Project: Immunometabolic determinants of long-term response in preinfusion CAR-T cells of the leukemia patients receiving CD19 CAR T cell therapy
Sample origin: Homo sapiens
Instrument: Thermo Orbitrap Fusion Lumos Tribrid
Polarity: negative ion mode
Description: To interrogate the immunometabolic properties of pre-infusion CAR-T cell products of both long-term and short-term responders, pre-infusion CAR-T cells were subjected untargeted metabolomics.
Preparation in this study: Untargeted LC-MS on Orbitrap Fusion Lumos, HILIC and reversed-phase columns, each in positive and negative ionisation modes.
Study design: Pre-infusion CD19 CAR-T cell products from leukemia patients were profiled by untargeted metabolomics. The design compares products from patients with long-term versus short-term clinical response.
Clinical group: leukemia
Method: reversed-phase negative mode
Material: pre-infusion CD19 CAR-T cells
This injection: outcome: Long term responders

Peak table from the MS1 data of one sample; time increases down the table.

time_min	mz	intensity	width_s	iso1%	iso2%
7.28	273.017	1.8e5	55	-	-
7.29	204.989	2.4e5	35	-	-
7.29	146.966	1.9e5	78	-	-
7.29	234.984	6.4e4	18	-	-
7.30	197.004	2.1e5	24	-	-
7.30	321.017	1.9e5	79	-	-
7.30	333.018	1.8e5	84	-	-
7.30	116.996	1.1e5	91	-	-
7.30	199.000	8.1e4	59	-	-
7.30	287.033	6.8e4	72	-	-
7.30	166.993	6.7e4	44	-	-
7.30	171.008	6.2e4	30	-	-
7.30	228.994	5.5e4	4	-	-
7.31	324.993	2.5e5	68	-	-
7.31	303.008	2.4e5	53	-	-
7.31	337.030	2.3e5	50	-	-
7.31	173.119	1.7e5	3	-	-
7.31	265.011	1.6e5	58	-	-
7.31	245.004	1.6e5	65	-	-
7.31	271.001	1.4e5	105	-	-
7.31	146.988	1.4e5	9	-	-
7.31	260.980	1.1e5	31	-	-
7.31	221.082	9.8e4	5	-	-
7.31	315.027	7.9e4	82	-	-
7.31	335.034	7.9e4	62	-	-
7.31	237.016	6.8e4	60	-	-
7.31	259.020	5.2e4	31	-	-
7.32	202.055	2.2e5	6	-	-
7.32	216.990	1.5e5	45	-	-
7.33	207.006	7.4e4	24	-	-
7.33	179.013	5.2e4	43	-	-
7.34	319.039	9.7e4	46	-	-
7.34	202.034	9.0e4	5	-	-
7.34	211.019	8.2e4	36	-	-
7.35	305.023	1.7e5	85	-	-
7.35	219.006	1.2e5	55	-	-
7.35	180.990	7.5e4	10	-	-
7.36	227.129	1.7e5	3	-	-
7.36	297.047	1.7e5	3	-	-
7.36	315.182	1.3e5	3	-	-
7.36	285.017	1.3e5	62	-	-
7.36	201.999	9.6e4	11	-	-
7.36	217.009	8.1e4	38	-	-
7.36	183.140	5.2e4	3	-	-
7.36	333.055	4.8e4	22	-	-
7.36	180.974	4.5e4	58	-	-
7.37	248.980	1.5e5	13	-	-
7.37	808.312	1.2e5	28	-	-
7.37	248.961	6.8e4	57	-	-
7.37	283.192	5.1e4	3	-	-
7.37	242.944	4.9e4	52	-	-
7.37	409.051	4.3e4	27	-	-
7.37	475.043	4.2e4	6	-	-
7.38	251.093	2.9e5	3	-	-
7.38	201.683	2.4e5	9	-	-
7.38	339.201	7.3e4	34	-	-
7.38	286.977	6.1e4	18	-	-
7.39	267.026	5.3e4	41	-	-
7.39	299.033	5.3e4	19	-	-
7.39	199.020	5.2e4	19	-	-
7.39	146.924	4.7e4	18	-	-
7.40	229.010	3.0e5	23	-	-
7.40	174.956	3.0e5	98	-	-
7.40	292.986	1.8e5	62	-	-
7.40	229.144	4.6e4	2	-	-
7.42	285.208	1.4e5	11	-	-
7.42	166.051	1.3e5	4	-	-
7.42	253.010	9.2e4	91	-	-
7.42	316.948	4.7e4	38	-	-
7.43	214.994	3.3e5	26	-	-
7.43	202.099	3.1e5	14	-	-
7.43	325.145	1.5e5	3	-	-
7.43	162.999	1.2e5	5	-	-
7.43	304.066	7.6e4	3	-	-
7.43	456.994	4.3e4	15	-	-
7.44	262.995	2.8e5	50	-	-
7.44	288.992	2.1e5	59	-	-
7.44	353.024	2.1e5	51	-	-
7.44	226.995	2.0e5	46	-	-
7.44	269.022	1.3e5	33	-	-
7.44	142.993	6.2e4	49	-	-
7.44	342.008	5.3e4	24	-	-
7.44	202.132	5.2e4	6	-	-
7.44	220.985	3.3e5	12	-	-
7.44	257.004	1.4e5	40	-	-
7.44	289.029	9.1e4	37	-	-
7.44	140.996	5.7e4	28	-	-
7.45	259.001	3.2e5	24	-	-
7.45	319.002	2.4e5	73	-	-
7.45	236.996	2.3e5	47	-	-
7.45	154.993	1.4e5	14	-	-
7.45	188.998	1.0e5	79	-	-
7.45	275.013	9.9e4	56	-	-
7.45	265.143	8.6e4	2	-	-
7.45	174.999	6.7e4	10	-	-
7.46	284.981	1.1e5	19	-	-
7.46	255.161	5.8e4	3	-	-
7.47	351.046	1.1e5	35	-	-
7.47	291.027	5.7e4	34	-	-
7.47	181.009	4.8e4	26	-	-
7.47	551.017	4.2e4	7	-	-
7.48	365.024	1.8e5	66	-	-
7.48	317.023	1.2e5	56	-	-
7.48	249.016	1.1e5	40	-	-
7.49	201.686	3.0e5	5	30	-
7.49	202.049	1.7e5	11	-	-
7.49	233.005	8.9e4	94	-	-
7.49	808.286	8.0e4	5	-	-
7.49	361.050	4.7e4	13	-	-
7.50	234.984	7.9e4	6	-	-
7.51	236.980	3.0e5	3	-	-
7.51	252.975	6.6e4	5	-	-
7.51	207.005	6.3e4	4	-	-
7.51	515.036	6.1e4	18	-	-
7.51	227.013	5.7e4	64	-	-
7.51	402.985	5.5e4	7	-	-
7.51	322.978	4.7e4	6	-	-
7.52	202.475	3.2e5	2	-	-
7.52	565.034	5.0e4	6	-	-
7.52	162.983	4.4e4	6	-	-
7.53	387.287	2.2e5	3	-	-
7.53	231.006	1.8e5	46	-	-
7.53	186.999	1.7e5	36	-	-
7.53	197.022	7.2e4	4	-	-
7.53	487.043	4.7e4	19	-	-
7.54	272.997	2.9e5	42	-	-
7.54	268.986	2.9e5	31	-	-
7.54	252.991	2.2e5	50	-	-
7.54	369.036	2.1e5	37	-	-
7.54	235.000	1.8e5	53	-	-
7.54	263.012	1.5e5	46	-	-
7.54	277.010	1.5e5	41	-	-
7.54	297.017	1.3e5	57	-	-
7.54	281.022	9.8e4	46	-	-
7.54	271.019	8.5e4	43	-	-
7.54	239.014	6.0e4	30	-	-
7.54	331.040	5.3e4	9	-	-
7.54	299.033	5.1e4	7	-	-
7.54	321.036	5.1e4	7	-	-
7.54	541.052	4.8e4	3	-	-
7.54	539.018	4.7e4	4	-	-
7.54	547.043	4.2e4	7	-	-
7.55	235.019	4.6e4	3	-	-
7.55	248.004	4.4e4	15	-	-
7.56	326.989	2.8e5	37	-	-
7.56	251.096	2.4e5	4	-	-
7.56	209.155	2.0e5	3	-	-
7.56	310.995	1.7e5	55	-	-
7.56	253.145	1.6e5	3	-	-
7.56	347.034	8.3e4	49	-	-
7.56	210.983	6.6e4	23	-	-
7.56	521.008	5.6e4	5	-	-
7.56	519.030	5.3e4	11	-	-
7.56	561.021	5.2e4	10	-	-
7.56	448.988	4.2e4	11	-	-
7.57	329.004	3.1e5	67	-	-
7.57	267.007	2.6e5	45	-	-
7.57	230.987	2.0e5	8	-	-
7.57	294.983	1.6e5	11	-	-
7.57	270.208	1.1e5	2	-	-
7.57	379.040	8.9e4	41	-	-
7.57	343.039	4.8e4	4	-	-
7.57	316.987	2.6e5	18	-	-
7.57	261.016	1.6e5	44	-	-
7.57	206.987	9.7e4	94	-	-
7.57	543.011	4.6e4	8	-	-
7.58	129.976	6.8e4	28	-	-
7.58	180.990	5.7e4	8	-	-
7.58	191.014	5.4e4	3	-	-
7.58	187.942	4.9e4	16	-	-
7.58	829.581	4.8e4	12	-	-
7.59	207.006	6.6e4	9	-	-
7.60	295.001	2.5e5	50	-	-
7.60	286.977	1.5e5	5	-	-
7.60	301.029	8.4e4	37	-	-
7.60	303.026	8.3e4	48	-	-
7.60	599.322	5.6e4	10	-	-
7.61	281.003	2.8e5	41	-	-
7.61	296.979	2.7e5	5	-	-
7.61	315.008	2.6e5	49	-	-
7.61	335.014	2.5e5	45	-	-
7.61	293.004	1.5e5	73	-	-
7.61	244.985	1.5e5	49	-	-
7.61	178.994	1.3e5	33	-	-
7.61	221.003	9.1e4	45	-	-
7.61	443.054	5.6e4	11	-	-
7.61	180.067	4.6e4	4	-	-
7.61	502.999	4.4e4	6	-	-
7.62	245.021	6.5e4	42	-	-
7.63	336.993	2.8e5	63	-	-
7.63	178.294	1.6e5	3	-	-
7.63	304.986	1.3e5	110	-	-
7.63	322.978	5.4e4	10	-	-
7.63	277.028	4.5e4	5	-	-
7.64	248.996	2.6e5	42	-	-
7.64	310.978	7.0e4	7	-	-
7.64	371.034	5.8e4	22	-	-
7.64	323.033	5.8e4	15	-	-
7.64	388.030	5.6e4	15	-	-
7.64	523.061	5.0e4	12	-	-
7.64	243.025	4.8e4	21	-	-
7.65	342.984	1.6e5	27	-	-
7.65	329.024	1.1e5	50	-	-
7.66	383.015	3.0e5	68	-	-
7.66	210.999	1.4e5	51	-	-
7.66	309.017	1.3e5	53	-	-
7.66	251.012	1.1e5	46	-	-
7.66	246.984	5.1e4	4	-	-
7.67	202.046	2.2e5	5	-	-
7.67	551.018	6.6e4	7	-	-
7.67	333.036	5.6e4	11	-	-
7.67	549.021	4.5e4	11	-	-
7.68	348.993	2.1e5	56	-	-
7.68	474.287	6.5e4	35	-	-
7.68	527.017	4.9e4	10	-	-
7.69	233.155	7.0e4	116	-	-
7.69	287.223	5.7e4	6	-	-
7.70	307.019	2.3e5	30	-	-
7.70	397.031	2.0e5	52	-	-
7.70	535.005	4.9e4	3	-	-
7.71	346.995	3.1e5	61	-	-
7.71	274.995	2.4e5	46	-	-
7.71	383.052	9.6e4	32	-	-
7.71	374.015	6.4e4	17	-	-
7.71	511.004	6.2e4	21	-	-
7.71	187.098	4.9e4	5	-	-
7.71	519.049	4.3e4	4	-	-
7.72	202.115	1.2e5	16	-	-
7.72	391.041	7.7e4	32	-	-
7.72	531.030	6.1e4	6	-	-
7.72	272.980	4.9e4	14	-	-
7.73	254.987	2.9e5	24	-	-
7.73	312.992	2.7e5	49	-	-
7.73	202.050	2.5e5	6	-	-
7.73	289.010	2.3e5	47	-	-
7.73	327.008	2.2e5	58	-	-
7.73	313.010	2.0e5	67	-	-
7.73	334.978	1.3e5	20	-	-
7.73	381.036	1.3e5	50	-	-
7.73	349.030	1.2e5	48	-	-
7.73	201.000	6.6e4	35	-	-
7.73	356.981	6.0e4	6	-	-
7.73	593.028	5.7e4	8	-	-
7.73	389.043	5.6e4	5	-	-
7.73	331.040	5.2e4	8	-	-
7.73	397.068	4.9e4	3	-	-
7.74	389.006	2.9e5	73	-	-
7.74	371.015	2.6e5	72	-	-
7.74	339.026	1.3e5	50	-	-
7.74	491.055	6.1e4	5	-	-
7.74	201.682	2.8e5	4	-	-
7.74	423.047	6.1e4	10	-	-
7.74	129.937	5.5e4	6	-	-
7.75	243.006	9.7e4	46	-	-
7.75	308.980	7.2e4	22	-	-
7.75	217.009	5.8e4	6	-	-
7.76	351.009	2.8e5	78	-	-
7.76	347.014	2.1e5	61	-	-
7.76	187.134	1.7e5	3	-	-
7.76	228.990	1.4e5	41	-	-
7.76	306.983	1.4e5	27	-	-
7.76	180.067	1.2e5	3	-	-
7.76	521.027	6.1e4	10	-	-
7.76	248.080	6.0e4	35	-	-
7.77	236.106	3.0e5	3	-	-
7.77	221.155	2.2e5	3	-	-
7.77	328.987	1.6e5	33	-	-
7.77	293.022	1.0e5	36	-	-
7.77	373.030	9.8e4	48	-	-
7.77	367.040	7.7e4	38	-	-
7.77	209.085	6.4e4	3	-	-
7.78	401.043	1.9e5	35	-	-
7.78	298.977	1.6e5	8	-	-
7.78	417.037	1.4e5	68	-	-
7.78	295.019	1.1e5	42	-	-
7.78	399.046	6.4e4	29	-	-
7.78	567.030	5.8e4	3	-	-
7.79	601.325	9.2e4	2	-	-
7.79	145.931	5.3e4	7	-	-
7.79	357.037	5.2e4	26	-	-
7.80	128.036	1.3e5	184	-	-
7.80	411.047	9.9e4	45	-	-
7.80	573.021	8.2e4	8	-	-
7.80	363.046	6.5e4	36	-	-
7.80	481.051	6.3e4	5	-	-
7.81	365.005	3.1e5	48	-	-
7.81	319.020	2.4e5	35	-	-
7.81	367.021	2.3e5	50	-	-
7.81	285.127	1.7e5	5	-	-
7.81	241.145	1.3e5	6	-	-
7.81	374.014	6.8e4	12	-	-
7.81	543.030	6.2e4	12	-	-
7.81	116.035	5.1e4	11	-	-
7.81	223.020	5.1e4	5	-	-
7.82	344.999	2.7e5	57	-	-
7.82	385.031	1.5e5	60	-	-
7.82	207.138	1.4e5	6	-	-
7.82	190.994	9.7e4	61	-	-
7.82	325.029	9.6e4	59	-	-
7.82	345.036	6.4e4	29	-	-
7.83	385.011	3.3e5	54	-	-
7.83	357.017	2.8e5	33	-	-
7.83	473.284	2.4e5	37	-	-
7.83	301.010	1.8e5	80	-	-
7.83	331.020	1.3e5	55	-	-
7.83	395.052	6.2e4	7	-	-
7.83	583.024	6.1e4	6	-	-
7.83	138.020	6.0e4	3	-	-
7.84	403.021	2.5e5	65	-	-
7.84	354.984	1.8e5	40	-	-
7.85	302.988	3.3e5	37	-	-
7.85	269.003	2.4e5	46	-	-
7.85	399.027	2.4e5	41	-	-
7.85	341.024	1.3e5	52	-	-
7.85	315.255	7.4e4	5	-	-
7.85	237.016	5.4e4	3	-	-
7.86	298.994	3.3e5	13	-	-
7.86	299.013	2.3e5	44	-	-
7.86	429.037	1.9e5	48	-	-
7.86	202.051	1.7e5	6	-	-
7.86	361.030	1.3e5	56	-	-
7.86	551.017	6.4e4	10	-	-
7.86	118.925	6.4e4	17	-	-
7.86	187.942	6.2e4	15	-	-
7.86	187.098	5.6e4	7	-	-
7.86	198.984	5.5e4	4	-	-
7.86	126.905	5.2e4	3	-	-
7.86	162.840	4.8e4	8	-	-
7.87	406.996	2.9e5	62	-	-
7.87	366.984	1.4e5	24	-	-
7.87	313.239	7.7e4	10	-	-
7.87	365.042	6.4e4	8	-	-
7.88	283.192	8.3e4	29	-	-
7.89	307.001	2.8e5	87	-	-
7.89	201.999	2.2e5	13	-	-
7.89	290.988	2.0e5	39	-	-
7.89	270.982	1.5e5	49	-	-
7.89	283.019	9.8e4	35	-	-
7.89	443.053	8.9e4	29	-	-
7.89	202.158	8.5e4	7	-	-
7.89	591.049	5.9e4	6	-	-
7.89	142.993	5.2e4	7	-	-
7.89	309.171	2.7e5	3	-	-
7.89	359.014	2.2e5	52	-	-
7.89	415.059	1.2e5	31	-	-
7.89	561.020	6.1e4	18	-	-
7.90	330.983	1.4e5	46	-	-
7.90	808.286	1.2e5	6	-	-
7.90	178.293	8.5e4	12	-	-
7.90	357.036	6.5e4	4	-	-
7.90	132.924	5.9e4	7	-	-
7.91	232.985	2.1e5	43	-	-
7.91	565.034	7.3e4	24	-	-
7.91	557.027	7.1e4	15	-	-
7.92	258.053	1.2e5	3	-	-
7.93	344.980	8.5e4	10	-	-
7.93	502.997	6.4e4	5	-	-
7.95	343.001	3.3e5	35	-	-
7.95	362.990	1.9e5	50	-	-
7.95	595.023	7.5e4	7	-	-
7.95	194.083	7.4e4	3	-	-
7.95	343.214	6.1e4	2	-	-
7.95	173.003	5.8e4	54	-	-
7.95	503.054	5.6e4	7	-	-
7.95	571.023	5.4e4	7	-	-
7.96	370.995	3.3e5	42	-	-
7.96	379.021	2.2e5	49	-	-
7.96	431.033	2.0e5	38	-	-
7.96	343.020	2.0e5	60	-	-
7.96	391.021	1.8e5	45	-	-
7.96	201.907	9.9e4	3	-	-
7.96	425.104	9.8e4	3	-	-
7.96	371.033	9.4e4	34	-	-
7.96	202.250	8.4e4	8	-	-
7.96	425.043	8.3e4	24	-	-
7.97	311.014	2.1e5	65	-	-
7.97	369.017	1.9e5	44	-	-
7.97	389.024	1.7e5	41	-	-
7.97	327.025	1.2e5	36	-	-
7.97	485.044	6.5e4	12	-	-
7.97	395.052	5.8e4	6	-	-
7.98	419.033	3.3e5	45	-	-
7.98	334.995	3.2e5	50	-	-
7.98	363.008	2.9e5	67	-	-
7.98	382.996	2.9e5	53	-	-
7.98	349.011	2.2e5	67	-	-
7.98	363.026	1.4e5	40	-	-
7.98	393.036	9.7e4	49	-	-
7.98	587.037	7.0e4	10	-	-
7.98	505.051	6.1e4	2	-	-
7.99	406.021	6.9e4	18	-	-
7.99	166.994	6.3e4	4	-	-
8.01	375.008	3.1e5	35	-	-
8.01	359.033	1.0e5	50	-	-
8.01	392.005	6.4e4	7	-	-
8.02	403.002	3.1e5	52	-	-
8.02	433.049	1.7e5	40	-	-
8.02	307.117	9.4e4	2	-	-
8.02	609.039	7.7e4	12	-	-
8.03	202.115	1.8e5	10	-	-
